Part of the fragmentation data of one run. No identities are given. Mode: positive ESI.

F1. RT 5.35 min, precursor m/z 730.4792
278.2356 6
279.2191 17
280.2239 6
311.2531 5
339.2811 3
353.2539 3
547.4620 7
569.4403 6
573.4786 100
574.4832 30
575.4836 4
587.4626 4
589.4752 71
590.4785 34
591.4834 13
667.4237 6
710.4703 5
711.4536 3
728.4863 11

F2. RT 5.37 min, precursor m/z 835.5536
311.2812 45
312.2843 30
832.8637 59
833.2000 38
833.5147 100
834.0140 78

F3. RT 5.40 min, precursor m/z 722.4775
180.1247 2
239.2217 5
278.0993 3
278.2372 4
282.2668 3
313.2631 12
314.2677 3
352.1418 5
467.3605 28
468.3624 14
479.3653 6
480.3626 3
547.4621 100
548.4645 45
549.4739 17
550.4787 3
563.4572 11
564.4629 5
575.4966 2
576.4962 10
577.5070 20
578.5132 32
579.5175 8
581.4691 6
582.4645 5
590.3849 2
719.4572 7
720.4758 3

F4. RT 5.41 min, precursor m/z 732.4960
265.2395 4
278.2328 5
279.2142 4
309.2250 3
339.2821 4
549.4781 2
563.4933 3
573.4786 100
574.4832 42
575.4850 8
576.4865 2
589.4756 29
590.4810 9
591.4827 4
729.4434 3

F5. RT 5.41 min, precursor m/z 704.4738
251.1882 4
278.2348 9
282.2615 6
294.2426 4
313.2561 7
547.4639 100
548.4624 22
561.4761 4
562.4670 8
563.4680 46
564.4681 21
565.4720 5
701.4028 8
702.4080 5
704.4822 9

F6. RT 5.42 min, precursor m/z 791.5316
184.0579 58
788.4781 57
788.8270 35
789.1985 49
789.4714 100
789.9976 41

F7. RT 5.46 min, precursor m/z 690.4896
239.2213 2
280.2505 3
282.2678 3
311.2467 3
313.2603 3
549.4812 100
550.4844 40
551.4928 17
552.4959 3

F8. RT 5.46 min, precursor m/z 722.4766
282.2651 5
296.1126 7
309.2372 5
311.2787 11
313.2649 14
314.2680 5
352.1340 6
467.3656 33
468.3647 13
480.3645 5
547.4648 100
548.4661 47
549.4755 42
550.4767 15
563.4634 7
564.4645 8
575.4901 6
576.5017 28
577.5084 62
578.5125 90
579.5195 27
580.5156 5
581.4649 12
719.1959 5
719.4736 11
720.4668 7

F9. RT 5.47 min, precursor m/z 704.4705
223.1947 6
239.2246 3
251.1894 5
269.1968 3
282.2663 4
294.2340 4
313.2638 14
314.2627 3
325.2282 6
326.2313 3
547.4619 27
548.4727 4
563.4637 100
564.4680 40
565.4627 9
700.9324 4
701.4216 9
701.9250 4
702.3990 4

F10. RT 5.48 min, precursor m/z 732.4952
308.2777 3
549.4844 4
563.4925 7
573.4812 100
574.4839 49
575.4875 14
589.4797 16
590.4808 8
591.4783 2
729.4449 8
729.9594 6
730.4543 4

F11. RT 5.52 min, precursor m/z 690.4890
280.2502 4
282.2654 2
313.2628 3
549.4803 100
550.4825 44
551.4910 18
552.4918 4

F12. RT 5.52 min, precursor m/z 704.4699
223.1914 4
251.1883 11
252.1941 5
294.2365 7
311.2847 4
313.2661 9
314.2680 4
325.2233 8
454.2775 2
547.4653 10
561.4825 3
563.4629 100
564.4678 41
565.4650 10
700.7397 3
701.4079 5
701.9393 4
702.4180 3

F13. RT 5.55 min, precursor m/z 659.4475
312.2864 20
655.9134 25
656.0665 28
656.7022 23
657.3682 100
657.8998 28

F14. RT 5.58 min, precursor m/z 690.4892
239.2212 2
280.2508 4
313.2617 3
549.4805 100
550.4831 36
551.4914 16
552.4954 3

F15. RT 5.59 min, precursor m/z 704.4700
251.1860 11
294.2336 6
313.2610 8
325.2256 10
547.4539 14
548.4579 5
561.4799 7
563.4652 100
564.4637 47
565.4745 10
700.9254 5
701.4047 11
701.9316 9
702.3956 7

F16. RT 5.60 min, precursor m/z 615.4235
331.1668 16
612.0346 18
612.8616 20
613.0297 17
613.3379 100

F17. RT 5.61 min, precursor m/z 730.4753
251.1874 6
295.2320 4
325.2221 6
339.2789 6
573.4760 25
574.4824 6
589.4743 100
590.4782 51
591.4795 9
611.4022 4
727.4949 4

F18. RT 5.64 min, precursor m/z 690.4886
280.2524 5
311.2508 3
313.2603 3
549.4803 100
550.4820 42
551.4904 16
552.4981 2

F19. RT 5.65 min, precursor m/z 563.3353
197.0660 29
236.1130 12
279.0699 10
311.2894 15
391.2014 10
448.2560 17
451.2216 19
452.2260 8
503.3259 28
504.3212 11
560.3820 100
560.8027 16
561.3815 52

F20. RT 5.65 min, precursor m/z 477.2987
365.1806 100
366.1846 13
474.3717 11

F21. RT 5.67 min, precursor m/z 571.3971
304.2861 18
306.2944 14
568.5413 12
569.3098 100

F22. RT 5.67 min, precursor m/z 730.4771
251.1895 7
294.2379 5
325.2298 9
339.2817 7
573.4745 17
574.4826 4
589.4763 100
590.4791 44
591.4818 9
727.4656 4

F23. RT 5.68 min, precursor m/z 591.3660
264.2569 19
266.2766 14
311.2841 13
461.2413 19
479.2512 100
480.2564 29
587.5355 22
588.5353 15

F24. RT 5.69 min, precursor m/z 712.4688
163.9940 6
265.2439 2
280.2531 4
311.2684 2
339.2744 4
413.2005 2
549.4813 16
550.4825 7
551.4891 2
571.4634 17
572.4620 9
573.4729 2
575.4960 100
576.4971 22
577.4980 3
669.4440 14
670.4457 6
671.4522 3

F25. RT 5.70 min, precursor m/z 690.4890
239.2215 2
280.2519 4
282.2673 3
311.2463 4
313.2634 3
549.4801 100
550.4821 43
551.4888 16
552.4919 3

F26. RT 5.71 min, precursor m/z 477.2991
153.0331 9
305.1612 14
311.2928 7
365.1808 100
366.1830 22
417.2857 22

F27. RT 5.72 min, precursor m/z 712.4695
163.9938 3
265.2439 4
280.2522 11
413.1932 3
549.4750 14
550.4838 6
551.4944 2
571.4577 14
572.4671 4
573.4789 3
575.4946 100
576.4969 26
577.5019 3
669.4420 14
670.4473 4
671.4561 2

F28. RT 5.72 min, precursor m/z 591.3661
461.2383 47
479.2533 100
480.2592 72
588.4045 47
588.5291 30

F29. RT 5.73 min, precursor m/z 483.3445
481.2530 100

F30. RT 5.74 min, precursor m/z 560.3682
208.1174 12
254.1268 19
264.2583 9
265.2593 11
266.2692 34
267.2737 23
276.2522 17
277.2570 14
292.2860 48
293.2876 17
305.1614 16
388.2330 54
389.2384 14
446.2422 16
447.2394 12
448.2561 29
498.3421 12
500.3630 81
501.3685 27
558.3698 100

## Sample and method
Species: Pseudomonas fluorescens
Instrument: Bruker micrOTOF II
Setting: wheat rhizosphere
Method: Bruker micrOTOF II LC-MS/MS
Data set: Large Pseudomonas UK Collection
Accession: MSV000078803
